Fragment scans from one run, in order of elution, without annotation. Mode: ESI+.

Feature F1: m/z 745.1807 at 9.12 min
>33% at m/z 745.1800.
8-33% at m/z 725.4963, 725.8322.
<8% at m/z 699.9760, 724.9870, 725.2420, 725.7408, 726.1687, 726.4996, 726.8370.

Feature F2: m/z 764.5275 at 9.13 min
>33% at m/z 744.8442, 745.1802, 745.5150, 761.7615, 762.0123, 764.5265.
8-33% at m/z 745.8492, 761.5096, 762.2615, 762.5139.

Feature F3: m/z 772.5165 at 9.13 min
>33% at m/z 725.4975, 725.8339, 744.8452, 745.1811, 745.5139, 745.8494, 772.5187.
8-33% at m/z 726.1669, 726.5024, 746.1865.

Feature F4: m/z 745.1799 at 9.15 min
>33% at m/z 745.1793.
<8% at m/z 699.7181, 724.9846, 725.2394, 725.4971, 725.7402, 725.8322, 726.1670, 726.4991, 726.8367.

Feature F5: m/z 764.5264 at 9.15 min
>33% at m/z 744.8448, 745.1804, 745.5146, 761.7610, 762.0120, 764.5270.
8-33% at m/z 745.8491, 761.5093, 762.2640, 762.5122.

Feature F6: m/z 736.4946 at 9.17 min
>33% at m/z 736.4932.
8-33% at m/z 681.1320, 681.4712, 699.7209, 734.8297.
<8% at m/z 680.7964, 691.8107, 699.4752, 699.9673, 714.4843.

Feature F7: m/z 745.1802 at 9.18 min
>33% at m/z 745.1802.
<8% at m/z 409.2599, 699.7223, 724.9902, 725.2392, 725.4973, 725.7334, 725.8317, 726.1688, 726.4984.

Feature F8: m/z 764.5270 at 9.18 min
>33% at m/z 744.8442, 745.1799, 762.0097, 764.5273.
8-33% at m/z 745.5155, 745.8469, 761.5126, 761.7628, 762.2618, 762.5153.

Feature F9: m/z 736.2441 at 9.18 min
>33% at m/z 736.2450.
8-33% at m/z 680.8040, 681.1268, 681.4685, 699.4682.
<8% at m/z 688.9610, 699.7177, 699.9706, 706.4763, 710.8197.

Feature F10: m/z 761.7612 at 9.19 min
>33% at m/z 759.5198, 759.8566, 760.1897, 761.7628.
8-33% at m/z 725.4919, 744.8443, 745.1794, 745.5182, 758.5026, 759.1784.

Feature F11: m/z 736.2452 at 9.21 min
>33% at m/z 736.2421.
8-33% at m/z 680.8000, 681.1271, 681.8062, 699.4674, 699.7211, 711.1465.
<8% at m/z 184.8628, 699.9751, 714.2334.

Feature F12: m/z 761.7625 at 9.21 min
>33% at m/z 744.8412, 745.1788, 759.5215, 759.8549, 760.1899, 761.7609.
8-33% at m/z 725.2386, 725.4890, 745.5106, 758.5104.

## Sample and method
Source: Paenibacillus
Acquired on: impact HD
Time: 96 h
Material: bacterial culture extract
Medium: BHI
Treatment: no additive
Title: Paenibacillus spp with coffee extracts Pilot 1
